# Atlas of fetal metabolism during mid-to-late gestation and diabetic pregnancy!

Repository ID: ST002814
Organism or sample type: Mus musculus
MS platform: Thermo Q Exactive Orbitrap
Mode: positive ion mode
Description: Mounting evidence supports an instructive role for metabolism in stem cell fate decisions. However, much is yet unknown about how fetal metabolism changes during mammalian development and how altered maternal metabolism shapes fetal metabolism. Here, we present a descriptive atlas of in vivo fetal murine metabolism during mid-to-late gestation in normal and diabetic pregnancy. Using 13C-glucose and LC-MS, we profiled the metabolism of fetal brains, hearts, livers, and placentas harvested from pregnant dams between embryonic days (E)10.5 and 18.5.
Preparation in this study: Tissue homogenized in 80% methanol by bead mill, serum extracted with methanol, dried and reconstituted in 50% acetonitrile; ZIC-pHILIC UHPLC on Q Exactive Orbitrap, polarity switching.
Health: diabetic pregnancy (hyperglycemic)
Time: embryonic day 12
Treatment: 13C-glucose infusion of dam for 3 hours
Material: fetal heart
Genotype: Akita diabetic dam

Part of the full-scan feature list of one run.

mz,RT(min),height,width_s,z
426.9902,9.56,1.1e4,30,-
364.0642,9.62,1.9e5,20,1
212.1759,9.62,7.6e4,36,-
538.0822,9.62,5.3e4,16,-
183.0398,9.62,4.7e4,20,-
212.0779,9.62,3.5e4,91,-
386.0460,9.62,3.4e4,20,-
214.9706,9.62,2.6e4,53,-
321.0571,9.62,1.4e4,23,-
159.1490,9.62,1.0e4,30,-
198.0069,9.62,9.4e3,40,-
226.1070,9.62,9.4e3,115,-
161.0918,9.62,9.1e3,54,-
189.1482,9.62,9.0e3,214,-
150.0759,9.62,8.6e3,54,-
193.0016,9.62,8.1e3,47,-
218.1018,9.62,6.4e3,194,-
177.0504,9.67,1.0e5,20,-
570.9976,9.67,7.6e4,34,1
178.0537,9.67,3.4e4,20,-
177.0867,9.67,3.0e4,23,-
199.0321,9.67,2.5e4,16,-
525.0284,9.67,2.0e4,30,-
627.9465,9.67,1.2e4,30,-
201.1120,9.67,1.2e4,129,-
135.0480,9.67,1.0e4,39,-
173.1364,9.67,9.0e3,56,-
200.1834,9.67,8.7e3,40,-
225.0154,9.73,2.3e5,20,1
243.0259,9.73,1.8e5,20,1
284.0829,9.73,1.3e5,20,-
281.0729,9.73,1.0e5,20,1
267.0563,9.73,7.2e4,20,-
521.0655,9.73,7.2e4,17,1
289.0382,9.73,7.0e4,23,-
319.1126,9.73,6.4e4,17,-
286.0282,9.73,5.4e4,23,1
494.1055,9.73,5.3e4,23,1
264.0465,9.73,5.2e4,20,-
543.0475,9.73,5.0e4,17,1
242.6413,9.73,4.9e4,23,-
472.1237,9.73,4.0e4,20,-
231.0357,9.73,3.9e4,20,-
207.0053,9.73,3.2e4,17,-
127.0390,9.73,3.2e4,17,-
364.0993,9.73,3.2e4,20,-
228.0256,9.73,2.9e4,17,-
527.0855,9.73,2.9e4,13,-
249.0459,9.73,2.7e4,20,-
549.0679,9.73,2.6e4,13,-
529.9686,9.73,2.5e4,23,-
246.0361,9.73,2.5e4,20,-
524.0757,9.73,2.3e4,17,-
98.9845,9.73,1.7e4,17,-
341.0947,9.73,1.5e4,17,-
431.1413,9.73,1.5e4,13,-
768.0305,9.73,1.5e4,17,-
546.0575,9.73,1.4e4,13,-
250.1282,9.73,1.2e4,17,-
242.1573,9.73,1.1e4,87,-
190.1436,9.73,8.6e3,76,-
375.1136,9.78,6.6e4,20,-
277.1023,9.78,4.3e4,17,-
305.0001,9.78,4.2e4,27,1
402.9767,9.78,3.7e4,27,-
744.0807,9.78,3.3e4,20,-
211.0350,9.78,3.1e4,20,-
221.1487,9.78,2.7e4,20,-
212.1172,9.78,2.4e4,10,-
298.9922,9.78,2.3e4,23,-
176.0915,9.78,2.2e4,90,-
262.1388,9.78,2.0e4,27,-
150.0581,9.78,1.5e4,43,-
340.0094,9.78,1.4e4,17,-
551.9514,9.78,1.1e4,27,-
546.9974,9.78,9.2e3,23,-
133.0606,9.78,8.4e3,75,-
144.1381,9.78,6.9e3,27,-
290.1450,9.84,5.6e4,20,-
131.1178,9.84,5.1e4,24,-
529.9854,9.84,4.5e4,37,-
210.0393,9.84,3.9e4,20,-
351.0676,9.84,2.2e4,27,-
270.1805,9.84,1.4e4,86,-
386.2304,9.84,1.0e4,17,-
586.9747,9.84,9.2e3,17,-
157.0282,9.84,9.1e3,64,-
128.0705,9.84,9.1e3,400,-
405.1987,9.84,7.1e3,27,-
306.1805,9.84,6.4e3,31,-
304.1607,9.90,1.2e5,21,1
276.1547,9.90,9.7e4,21,1
243.0737,9.90,3.8e4,41,-
290.0975,9.95,1.9e5,27,1
212.0140,9.95,5.4e4,17,-
308.1078,9.95,4.6e4,27,-
408.1601,9.95,2.9e4,21,-
265.0555,9.95,1.1e4,21,-
183.9745,9.95,1.1e4,53,-
239.9317,9.95,1.1e4,24,-
178.0583,9.95,9.0e3,17,-
200.1642,9.95,7.9e3,80,-
275.0903,9.95,7.7e3,14,-
142.9479,10.01,1.3e5,63,-
327.0789,10.01,1.1e5,17,-
164.9297,10.01,4.5e4,24,-
328.9942,10.01,4.3e4,17,-
538.1667,10.01,3.3e4,21,-
332.0529,10.01,3.3e4,77,1
312.0792,10.01,3.2e4,21,-
218.9838,10.01,3.2e4,67,-
203.0062,10.01,3.1e4,70,-
217.9495,10.01,2.7e4,50,-
262.9064,10.01,2.6e4,21,-
128.9535,10.01,2.4e4,24,-
343.0531,10.01,2.3e4,14,-
354.0348,10.01,2.3e4,24,-
260.0100,10.01,1.5e4,60,-
256.0584,10.01,1.5e4,21,-
220.9246,10.01,1.3e4,17,-
158.9218,10.01,1.3e4,70,-
201.9726,10.01,9.4e3,47,-
122.0063,10.01,9.2e3,21,-
223.9539,10.01,8.9e3,14,-
242.9989,10.01,8.5e3,34,-
229.1989,10.01,6.9e3,14,-
212.1269,10.07,1.3e5,31,-
340.0799,10.07,6.7e4,17,-
192.0500,10.07,3.5e4,17,-
395.0853,10.07,1.4e4,14,-
209.0687,10.07,1.2e4,21,-
171.1202,10.07,7.9e3,21,-
462.1451,10.07,7.8e3,27,-
187.1438,10.07,6.6e3,27,-
147.1126,10.13,1.7e5,20,-
74.0970,10.13,1.0e5,27,-
212.0117,10.13,5.7e4,37,-
524.1510,10.13,2.3e4,13,-
367.1638,10.13,1.3e4,27,-
222.1963,10.13,1.3e4,41,-
366.1498,10.13,1.1e4,14,-
445.1639,10.13,1.1e4,34,-
145.0969,10.13,1.0e4,54,-
251.0539,10.13,9.8e3,27,-
213.1117,10.13,7.0e3,34,-
291.0815,10.18,1.5e5,17,1
146.1649,10.18,8.2e4,27,-
382.1995,10.18,8.2e4,24,1
313.0633,10.18,7.0e4,17,-
238.0373,10.18,3.9e4,13,-
70.5706,10.18,3.3e4,17,-
669.0777,10.18,3.2e4,17,1
212.1207,10.18,2.6e4,24,-
749.0788,10.18,2.5e4,20,-
193.1332,10.18,2.0e4,315,-
394.1445,10.18,2.0e4,17,-
352.1342,10.18,1.5e4,13,-
211.8487,10.18,1.5e4,20,-
274.1754,10.18,1.4e4,24,-
771.0632,10.18,1.3e4,13,-
252.0483,10.18,1.2e4,27,-
206.1021,10.18,1.2e4,93,-
173.1362,10.18,1.0e4,492,-
191.0659,10.18,9.9e3,24,-
118.0723,10.18,8.8e3,490,-
143.1177,10.18,8.7e3,24,-
336.1921,10.18,6.8e3,27,-
405.2223,10.18,6.2e3,20,-
273.1471,10.24,1.9e5,27,1
309.1647,10.24,1.8e5,17,1
212.0614,10.24,1.5e5,87,1
657.1222,10.24,9.1e4,20,1
651.1077,10.24,5.4e4,20,1
824.2448,10.24,4.9e4,17,1
308.0811,10.24,3.7e4,13,-
444.0301,10.24,2.7e4,20,-
755.0937,10.24,2.6e4,24,-
673.0878,10.24,1.6e4,17,-
679.1039,10.24,1.3e4,17,-
236.1121,10.24,1.3e4,57,-
612.0698,10.24,1.3e4,17,-
439.2099,10.24,1.3e4,13,-
217.0064,10.24,1.2e4,20,-
225.1226,10.24,1.2e4,61,-
277.1986,10.24,1.1e4,103,-
89.1077,10.24,1.0e4,27,-
277.0943,10.24,8.5e3,24,-
169.0857,10.24,7.5e3,47,-
415.2100,10.24,6.8e3,154,-
163.0751,10.24,6.1e3,27,-
590.0878,10.29,8.2e4,20,1
277.1022,10.29,6.2e4,14,-
134.9663,10.29,5.4e4,20,-
301.1515,10.29,4.4e4,17,-
300.1911,10.29,2.9e4,27,-
195.0248,10.29,2.9e4,20,-
211.0025,10.29,1.8e4,14,-
156.9481,10.29,1.6e4,17,-
252.0287,10.29,1.4e4,13,-
346.0537,10.29,1.1e4,17,-
112.0758,10.29,9.1e3,117,-
129.0909,10.29,8.1e3,116,-
201.1232,10.29,7.4e3,147,-
388.1955,10.29,7.3e3,137,-
200.2007,10.29,7.1e3,38,-
104.0785,10.35,1.6e5,24,-
733.1066,10.35,8.1e4,20,1
104.0923,10.35,6.6e4,27,-
612.1257,10.35,3.9e4,17,-
212.1389,10.35,2.8e4,20,-
204.1470,10.35,2.2e4,24,-
746.0958,10.35,2.0e4,17,-
104.1109,10.41,1.6e5,24,-
711.1247,10.41,1.5e5,17,1
104.1347,10.41,1.5e5,20,1
104.1022,10.41,7.3e4,20,-
104.1141,10.41,5.5e4,17,-
263.0866,10.41,4.9e4,20,-
104.0805,10.41,4.3e4,14,-
831.0734,10.41,2.9e4,17,-
110.0600,10.41,5.9e3,17,-
148.0965,10.46,2.3e4,41,-
249.0710,10.46,2.2e4,17,-
168.9892,10.46,1.6e4,13,-
397.1013,10.46,9.3e3,17,-
316.9506,10.46,8.9e3,24,-
111.0806,10.46,7.1e3,120,-
87.0557,10.46,6.2e3,35,-
104.1203,10.52,1.6e5,17,1
104.1034,10.52,1.5e5,20,-
137.9829,10.52,8.5e4,21,-
88.0761,10.52,7.0e4,156,-
104.1120,10.52,6.4e4,27,-
252.9764,10.52,6.2e4,13,-
257.9317,10.52,5.8e4,21,-
104.0986,10.52,4.6e4,20,-
248.0757,10.52,4.2e4,17,-
133.0276,10.52,4.2e4,13,-
212.0146,10.52,3.3e4,17,-
248.0212,10.52,3.2e4,13,-
240.9052,10.52,2.2e4,13,-
473.9735,10.52,1.6e4,17,-
235.9499,10.52,1.5e4,13,-
218.9744,10.52,1.4e4,24,-
278.8610,10.52,1.4e4,14,-
290.0714,10.52,9.6e3,20,-
106.0500,10.52,9.1e3,28,-
202.9968,10.52,9.1e3,17,-
193.9878,10.52,8.2e3,13,-
382.8357,10.52,7.3e3,13,-
254.0652,10.52,7.2e3,13,-
318.1540,10.52,6.9e3,38,-
118.0509,10.52,6.3e3,55,-
142.9383,10.58,1.5e5,28,-
104.1039,10.58,9.1e4,21,-
262.8872,10.58,6.2e4,20,-
354.0250,10.58,3.5e4,28,-
116.1071,10.58,2.5e4,34,-
260.0006,10.58,2.2e4,28,-
158.9122,10.58,2.0e4,24,-
176.9611,10.58,1.7e4,35,-
244.0230,10.58,1.6e4,31,-
198.9429,10.58,1.3e4,31,-
104.1924,10.58,1.3e4,17,-
222.0965,10.58,9.6e3,24,-
226.0340,10.58,7.7e3,14,-
300.9732,10.58,7.2e3,14,-
183.9648,10.63,3.1e4,28,-
117.1022,10.63,3.1e4,31,-
616.1755,10.63,1.4e4,103,-
240.9148,10.63,1.4e4,31,-
240.9562,10.63,1.2e4,21,-
298.2734,10.63,8.0e3,35,-
180.8941,10.63,7.5e3,14,-
318.8916,10.63,7.3e3,21,-
108.0809,10.63,5.4e3,14,-
104.0800,10.69,4.7e4,14,-
164.9202,10.69,4.6e4,27,-
160.1078,10.69,2.1e4,45,-
262.8966,10.69,2.0e4,21,-
265.1111,10.69,2.0e4,38,-
224.9783,10.69,1.6e4,24,-
239.9220,10.69,8.7e3,21,-
452.0024,10.69,8.5e3,17,-
223.9444,10.69,8.3e3,14,-
76.0398,10.69,7.0e3,49,-
297.1589,10.69,6.7e3,96,-
137.0806,10.69,6.1e3,45,-
104.0825,10.75,9.4e3,150,-
506.9570,10.75,9.2e3,24,-
157.0354,10.75,7.9e3,17,-
76.0762,10.75,7.2e3,18,-
144.1129,10.75,6.0e3,18,-
317.1533,10.75,5.9e3,21,-
94.0656,10.75,5.2e3,21,-
212.1260,10.81,7.7e4,24,-
606.0830,10.81,5.4e4,21,1
502.0008,10.81,2.9e4,25,-
444.0302,10.81,2.6e4,25,-
205.1293,10.81,1.5e4,17,-
628.0651,10.81,1.2e4,18,-
264.0709,10.81,1.1e4,14,-
609.0930,10.81,1.1e4,14,-
612.1027,10.81,1.0e4,18,-
484.9742,10.81,8.7e3,24,-
170.1285,10.81,6.4e3,103,-
399.1434,10.87,3.4e4,45,1
277.0940,10.87,1.0e4,25,-
274.1754,10.87,8.5e3,69,-
300.9828,10.87,5.9e3,73,-
319.8974,10.87,5.7e3,24,-
211.8487,10.87,5.4e3,21,-
447.3455,10.87,4.3e3,24,-
139.0177,10.93,1.1e5,179,-
250.0503,10.93,1.0e5,79,1
298.1865,10.93,5.9e4,28,1
193.0945,10.93,5.9e4,103,-
209.0686,10.93,3.1e4,25,-
369.9996,10.93,8.6e3,93,-
239.1484,10.93,7.5e3,35,-
206.0549,10.93,7.1e3,52,-
211.1690,10.93,5.9e3,28,-
157.0736,10.93,5.6e3,42,-
234.0366,10.93,5.2e3,24,-
234.0891,10.93,4.9e3,38,-
142.9479,10.99,1.5e5,93,-
164.9298,10.99,7.7e4,90,-
203.0063,10.99,3.3e4,96,-
217.9496,10.99,3.1e4,100,-
240.9245,10.99,2.1e4,83,-
239.9317,10.99,2.0e4,93,-
223.9539,10.99,2.0e4,93,-
220.9246,10.99,1.8e4,90,-
152.0915,10.99,1.5e4,32,-
242.9988,10.99,1.5e4,96,-
158.9217,10.99,1.4e4,96,-
297.9156,10.99,9.4e3,42,-
452.0116,10.99,7.6e3,42,-
226.9037,10.99,7.5e3,48,-
242.9066,10.99,6.6e3,28,-
316.9603,10.99,6.1e3,42,-
202.0683,10.99,6.0e3,31,-
185.9901,10.99,5.3e3,49,-
191.1387,11.04,2.7e5,21,1
218.9837,11.04,3.2e4,100,-
354.0349,11.04,3.1e4,86,-
262.9063,11.04,2.7e4,79,-
260.0099,11.04,1.4e4,107,-
186.9115,11.04,1.3e4,86,-
222.9204,11.04,1.3e4,90,-
183.9744,11.04,1.2e4,86,-
238.8978,11.04,8.3e3,83,-
178.0583,11.04,6.4e3,38,-
149.0595,11.04,5.4e3,42,-
617.1774,11.04,5.3e3,66,-
125.0960,11.04,4.7e3,25,-
212.0634,11.10,6.6e4,38,-
134.1174,11.10,3.1e4,31,-
328.0739,11.10,1.5e4,14,-
213.1203,11.10,1.5e4,28,-
133.0909,11.10,1.4e4,14,-
402.2255,11.10,1.2e4,21,-
145.0969,11.10,8.0e3,424,-
303.9200,11.10,6.2e3,45,-
410.0298,11.10,6.1e3,49,-
473.9933,11.10,6.0e3,28,-
306.0746,11.16,9.1e4,21,1
256.0584,11.16,3.5e4,96,-
163.1075,11.16,3.4e4,31,-
306.0923,11.16,3.2e4,17,-
328.0564,11.16,2.9e4,21,-
133.0810,11.16,2.5e4,24,-
133.1372,11.16,1.8e4,25,-
147.1682,11.16,1.6e4,119,-
195.0588,11.16,1.2e4,21,-
252.0625,11.16,9.7e3,21,-
177.0865,11.16,8.7e3,45,-
116.0571,11.16,7.1e3,21,-
124.0409,11.16,6.6e3,45,-
128.0818,11.16,6.3e3,93,-
138.0660,11.16,5.7e3,35,-
150.0264,11.16,5.6e3,31,-
300.8907,11.16,5.4e3,42,-
115.0867,11.22,2.6e5,28,1
155.0788,11.22,1.2e5,25,1
344.1840,11.22,9.7e4,21,1
128.9534,11.22,6.2e4,100,-
177.0607,11.22,3.8e4,25,-
134.0942,11.22,2.3e4,28,-
275.0370,11.22,1.8e4,25,-
217.0530,11.22,1.4e4,21,-
464.0801,11.22,1.3e4,14,-
376.0167,11.22,9.8e3,86,-
296.0505,11.22,8.8e3,86,-
253.0964,11.22,7.9e3,21,-
161.0919,11.22,4.9e3,48,-
133.0797,11.28,3.8e4,28,-
424.1011,11.28,3.3e4,21,-
133.1141,11.28,2.7e4,25,-
171.0528,11.28,1.3e4,28,-
